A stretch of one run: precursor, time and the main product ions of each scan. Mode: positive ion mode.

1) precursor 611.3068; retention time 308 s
89.0572	15
149.0685	14
161.1217	15
187.0936	18
224.0909	16
346.8485	13
423.2020	16
424.2121	16
437.2283	33
611.3066	100

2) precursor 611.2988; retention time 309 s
137.0661	14
211.0968	13
303.1461	12
385.2079	10
416.2235	10
423.1978	11
423.2349	10
437.2247	17
470.2997	10
611.3002	100

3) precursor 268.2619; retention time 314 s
99.0805	10
102.9687	9
109.1014	11
169.1166	6
221.1504	12
237.2353	8
238.2499	9
239.2476	8
249.7237	6
268.2579	100

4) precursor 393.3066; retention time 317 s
103.0764	17
121.0399	14
149.0225	14
171.0992	19
232.9193	15
309.2131	12
335.3028	16
336.3198	14
391.2133	13
393.3026	100

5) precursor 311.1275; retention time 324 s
142.9350	18
218.0698	11
268.2688	12
311.1253	100

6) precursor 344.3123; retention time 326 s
172.9397	6
225.2206	16
278.2837	18
288.2689	6
290.2834	10
308.2942	100
309.2842	14
326.3102	27
341.1297	7
344.3161	29

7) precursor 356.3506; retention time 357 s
97.0687	13
253.1453	10
267.3098	12
279.2205	10
322.2596	10
331.3089	24
332.2918	10
338.3439	10
351.3070	9
356.3472	100

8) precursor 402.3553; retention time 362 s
103.0653	9
121.0970	9
131.0713	13
191.0115	9
216.0563	10
241.1813	12
270.0909	14
283.2622	53
284.2733	20
402.3613	100

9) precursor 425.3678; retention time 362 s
322.3105	100
323.3194	22
324.3211	3
425.3739	21

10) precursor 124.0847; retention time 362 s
123.0893	28
124.0379	46
124.0867	100

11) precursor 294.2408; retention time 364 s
147.1165	12
213.1285	10
235.1645	11
259.2065	12
292.2422	15
294.2387	100

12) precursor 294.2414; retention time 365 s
135.1186	75
165.0606	61
177.1046	61
179.1550	68
181.0909	79
251.0743	73
252.1154	59
276.1985	81
277.2136	100
292.1897	49

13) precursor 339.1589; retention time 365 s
105.0673	18
167.0308	19
173.1270	13
217.1414	13
296.3002	15
320.0748	5
339.1544	100

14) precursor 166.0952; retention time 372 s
124.0877	12
126.8420	5
144.0010	14
166.0976	100

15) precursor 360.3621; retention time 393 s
91.0593	8
119.0883	25
120.0701	10
196.1479	10
235.2075	4
240.2640	15
264.8929	5
299.2703	7
323.2818	10
360.3662	100

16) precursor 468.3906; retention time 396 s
117.0953	13
133.0814	14
137.1318	13
177.1115	15
257.2554	15
283.1730	41
302.2920	12
451.3647	100
452.3611	29
468.3957	77

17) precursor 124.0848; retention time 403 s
122.6937	13
123.0869	16
124.0352	19
124.0850	100

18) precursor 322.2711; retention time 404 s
99.0447	10
143.1041	10
221.2170	16
239.0899	8
279.1693	9
306.1422	5
322.2683	100

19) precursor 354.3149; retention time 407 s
101.0458	9
111.0644	10
131.0899	16
145.0667	10
153.1012	11
163.8477	11
313.2894	13
331.3056	100
332.3060	20
354.3188	98

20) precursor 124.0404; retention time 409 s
107.0607	44
124.0380	100

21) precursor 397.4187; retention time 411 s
145.0989	3
154.0576	4
180.1802	5
184.0713	4
296.3057	5
297.2902	4
323.2039	4
352.3573	40
353.3672	6
397.4163	100

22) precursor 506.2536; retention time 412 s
105.0683	100
106.0730	11
119.0465	11
209.1274	8
249.1127	36
293.0974	12
369.1706	20
370.1669	8
489.2264	58
490.2286	23

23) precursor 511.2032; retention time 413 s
117.0778	89
152.1123	58
164.1453	81
177.1137	90
298.0706	66
329.1192	65
476.3317	73
477.3178	64
491.2401	100
509.3900	73

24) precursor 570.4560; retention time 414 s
113.0999	10
117.0783	10
127.0752	15
177.1112	30
304.8354	12
408.3121	13
511.2068	10
513.3353	11
553.4399	23
570.4578	100

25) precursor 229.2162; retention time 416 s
103.0765	11
131.1047	8
173.1617	10
212.1376	10
229.2125	100

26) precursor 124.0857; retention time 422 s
107.0611	3
124.0854	100

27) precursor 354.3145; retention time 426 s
95.0175	6
117.0712	12
147.0851	8
313.2950	13
314.3006	9
331.3026	100
332.3041	30
333.3225	8
352.2870	6
354.3196	69

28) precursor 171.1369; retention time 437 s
170.6336	5
171.0412	17
171.1363	100
171.2184	7
171.5765	5

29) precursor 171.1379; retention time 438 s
130.0601	9
171.1383	100

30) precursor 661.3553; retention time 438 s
137.1352	24
143.1113	21
297.1638	18
355.1945	18
366.3237	19
456.3611	20
519.2745	23
541.4029	47
624.3675	18
661.3554	100

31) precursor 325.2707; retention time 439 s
98.0650	7
264.1803	7
265.1384	6
265.2896	9
269.1275	7
306.1808	7
307.2641	8
323.1533	7
325.2701	100

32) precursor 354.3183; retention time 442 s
135.0827	5
145.1062	4
147.0839	6
193.2056	6
313.2931	19
314.2934	13
331.3025	96
332.3096	20
333.3023	5
354.3165	100

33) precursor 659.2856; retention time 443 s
147.0799	5
155.1010	4
205.1225	5
237.1919	5
251.1794	6
277.1628	5
583.2596	6
639.2969	11
642.4417	4
659.2850	100

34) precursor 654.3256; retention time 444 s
239.0439	13
337.0222	54
393.0873	19
394.0851	12
525.1835	16
526.1846	8
581.2424	35
582.2438	9
637.3046	100
638.3030	22

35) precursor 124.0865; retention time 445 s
115.9698	5
124.0868	100

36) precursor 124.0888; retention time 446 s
115.9654	5
124.0855	100

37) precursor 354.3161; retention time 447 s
111.1130	4
147.0877	6
288.2846	5
295.2956	4
313.2942	15
331.3040	100
332.3074	22
333.3105	4
349.3190	11
354.3175	95

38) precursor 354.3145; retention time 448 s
117.0799	5
131.0883	9
193.2050	4
230.1478	5
313.2947	21
331.3040	100
332.3043	19
333.3115	9
349.3177	12
350.3349	5

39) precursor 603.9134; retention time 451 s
89.0596	38
133.0839	50
177.1115	100
221.1389	43
333.1846	26
357.3276	24
377.2122	35
421.2415	23
595.4030	40
603.9105	51

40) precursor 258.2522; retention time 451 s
89.0577	37
93.0697	27
102.9350	10
117.0914	100
164.1094	37
256.2689	30

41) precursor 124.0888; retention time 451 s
123.0937	13
124.0345	8
124.0873	100

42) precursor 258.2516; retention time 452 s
95.0881	32
97.1038	20
103.0765	21
130.0936	22
131.1073	22
173.1457	23
183.0679	25
192.1783	22
218.1221	20
258.2529	100

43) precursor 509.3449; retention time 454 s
133.0870	5
177.1171	5
283.1790	11
472.4101	6
493.4073	21
494.4114	10
494.4414	5
507.3471	11
507.3744	7
509.3458	100

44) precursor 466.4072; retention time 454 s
97.0648	11
123.1174	10
133.0853	31
239.1476	19
294.2244	11
300.2964	11
409.3568	11
449.3850	100
450.3865	28
466.4092	40

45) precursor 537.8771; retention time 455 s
89.0574	52
133.0863	100
177.1097	91
221.1360	36
239.1483	36
265.1605	39
333.1864	55
357.3319	40
421.2421	28
537.8782	37

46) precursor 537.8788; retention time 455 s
133.0835	100
134.0919	43
177.1097	64
181.1236	44
221.1431	93
314.3163	44
377.2081	37
421.2394	55
529.3615	39
537.8794	79

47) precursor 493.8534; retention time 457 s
109.1000	32
133.0878	100
169.1920	47
177.1128	63
283.1693	60
287.1425	31
313.3038	65
377.2198	37
481.2567	62
493.8583	31

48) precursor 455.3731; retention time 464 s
105.0674	100
203.1719	90
229.1500	58
230.1442	68
239.2400	58
353.2133	55
373.2829	62
412.3326	73
419.2316	58
435.3414	79

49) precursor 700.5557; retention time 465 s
133.0853	36
177.1099	21
267.1776	15
315.2611	19
377.2236	24
435.3467	18
453.2483	16
526.3661	15
698.4531	20
700.5644	100

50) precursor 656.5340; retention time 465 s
115.0743	23
133.0795	25
175.0929	20
184.2144	20
235.1259	16
245.1502	25
247.1671	18
265.0299	20
409.2220	18
656.5381	100

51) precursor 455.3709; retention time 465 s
95.0892	12
97.0992	14
183.1026	12
190.1654	10
193.1134	11
296.2986	11
309.9517	17
313.2832	14
347.0636	11
455.3698	100

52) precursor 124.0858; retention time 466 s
124.0390	10
124.0871	100

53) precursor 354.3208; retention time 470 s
99.0633	17
117.0715	16
131.0903	24
145.1084	10
313.2881	19
314.2966	11
331.3022	100
332.3073	45
349.3116	27
354.3160	87

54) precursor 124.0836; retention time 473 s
107.0577	100

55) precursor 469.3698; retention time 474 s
161.1336	43
175.1495	32
191.1796	22
215.1776	40
233.1967	29
283.2463	23
409.3490	24
451.3542	39
453.3721	31
469.3736	100

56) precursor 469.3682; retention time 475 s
187.1483	60
191.1811	29
201.1654	39
203.1771	53
204.1795	44
207.1741	49
409.3476	44
451.3627	71
467.3807	35
469.3717	100

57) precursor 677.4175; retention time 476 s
161.0912	9
175.1340	14
222.0908	9
227.1293	13
261.0093	8
433.2946	10
469.3536	18
675.4517	10
675.5106	12
677.4193	100

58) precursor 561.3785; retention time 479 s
171.1430	4
173.0927	5
249.1120	13
305.1346	7
313.2643	6
349.2693	4
443.3160	4
546.3269	5
559.3942	6
561.3763	100

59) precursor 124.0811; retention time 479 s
123.0949	8
123.7982	1
124.0371	12
124.0853	100
124.2207	2
124.2757	1

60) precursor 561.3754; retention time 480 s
143.0644	3
168.0390	3
233.1860	4
249.0940	4
304.1855	5
305.1361	6
423.3408	5
434.2360	3
559.4023	4
561.3730	100

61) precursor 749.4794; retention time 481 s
175.1313	6
184.0734	6
232.1676	6
233.1784	6
307.1868	5
331.1913	5
493.2478	9
561.3704	12
747.4661	14
749.4832	100

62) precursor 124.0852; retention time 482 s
123.0945	4
124.0358	13
124.0869	100
124.3336	1

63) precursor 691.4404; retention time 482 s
209.0777	17
295.2446	3
355.2142	3
435.2024	8
483.3661	5
503.3325	5
505.3527	8
506.3529	5
689.4716	5
691.4395	100

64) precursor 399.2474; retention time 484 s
95.0510	10
97.0965	9
171.1024	8
201.1672	6
211.1451	7
247.2341	6
259.1152	12
271.2180	7
383.3270	10
399.2466	100

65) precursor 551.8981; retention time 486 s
89.0598	55
133.0854	45
177.1116	100
188.1012	25
283.1754	28
333.1918	33
417.2375	40
525.2862	35
543.3826	37
549.3776	60

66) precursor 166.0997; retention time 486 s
124.0860	100
146.6264	11

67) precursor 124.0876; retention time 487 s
123.0953	9
124.0352	16
124.0868	100
124.2346	1

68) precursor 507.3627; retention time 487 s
89.0631	24
97.1011	25
177.1113	20
197.1269	13
210.0819	15
221.1361	17
333.1844	24
341.3435	15
505.3509	14
507.3674	100

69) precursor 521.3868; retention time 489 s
85.1018	8
127.1543	6
133.0916	6
204.1020	8
247.1692	6
296.2600	6
329.1996	6
356.9446	7
519.3638	25
521.3802	100

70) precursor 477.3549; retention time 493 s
163.0779	7
174.0802	10
207.0829	3
232.9900	7
237.1037	5
255.1643	7
477.3537	100

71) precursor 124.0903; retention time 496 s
83.0598	2
97.0749	2
124.0867	100

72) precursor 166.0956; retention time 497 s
124.0886	34
148.0860	9
166.0975	100

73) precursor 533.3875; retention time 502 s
149.0166	72
169.1903	60
175.0707	100
183.0952	49
237.1480	82
252.1695	61
279.1665	52
283.1768	67
491.4274	48
531.2581	67

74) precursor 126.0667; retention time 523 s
125.0816	87
126.0213	9
126.0663	100
126.1034	13

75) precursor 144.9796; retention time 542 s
85.0356	18
103.9557	16
104.0444	22
104.0733	10
121.9668	100
122.9636	8
123.9588	8
131.9634	11
144.9822	84

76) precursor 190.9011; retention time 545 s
104.0043	85
105.0000	97
108.0865	84
147.0162	100
147.0488	81
149.0846	85
164.9188	72
173.0280	52

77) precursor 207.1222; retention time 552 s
147.0497	18
149.0749	8
150.1000	6
165.1137	51
166.0954	16
189.0956	6
207.1215	100

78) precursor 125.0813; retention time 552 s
83.0609	100

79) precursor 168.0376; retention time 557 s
109.0034	16
150.0672	10
151.0150	15
152.0041	7
168.0379	100

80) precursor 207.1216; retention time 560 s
124.0851	27
150.0693	25
165.0797	30
165.1100	100
166.0975	55
167.1001	30

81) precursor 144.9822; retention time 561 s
100.1134	7
103.9584	10
104.0498	13
121.9663	79
129.0306	11
144.9832	100

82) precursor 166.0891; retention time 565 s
124.0873	100
125.0744	30
126.0747	19
149.0792	19

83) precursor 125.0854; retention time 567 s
124.0385	2
124.0860	100
124.1276	1
125.0430	1
125.0836	21

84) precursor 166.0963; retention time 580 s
83.0572	4
107.0620	6
124.0877	21
125.0711	3
166.0964	100

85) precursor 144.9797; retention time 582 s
103.9532	8
104.0453	18
105.9531	9
121.9662	100
144.9818	84

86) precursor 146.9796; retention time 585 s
104.0450	19
105.9507	9
123.9637	88
124.9658	12
146.9800	100

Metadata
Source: Homo sapiens
Mass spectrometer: maXis
Preparation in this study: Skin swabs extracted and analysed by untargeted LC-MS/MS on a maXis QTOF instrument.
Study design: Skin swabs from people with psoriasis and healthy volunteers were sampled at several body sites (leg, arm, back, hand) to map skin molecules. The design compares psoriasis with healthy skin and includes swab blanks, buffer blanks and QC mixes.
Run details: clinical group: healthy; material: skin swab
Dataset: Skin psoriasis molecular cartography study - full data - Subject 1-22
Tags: Skin, Psoriasis
Accession: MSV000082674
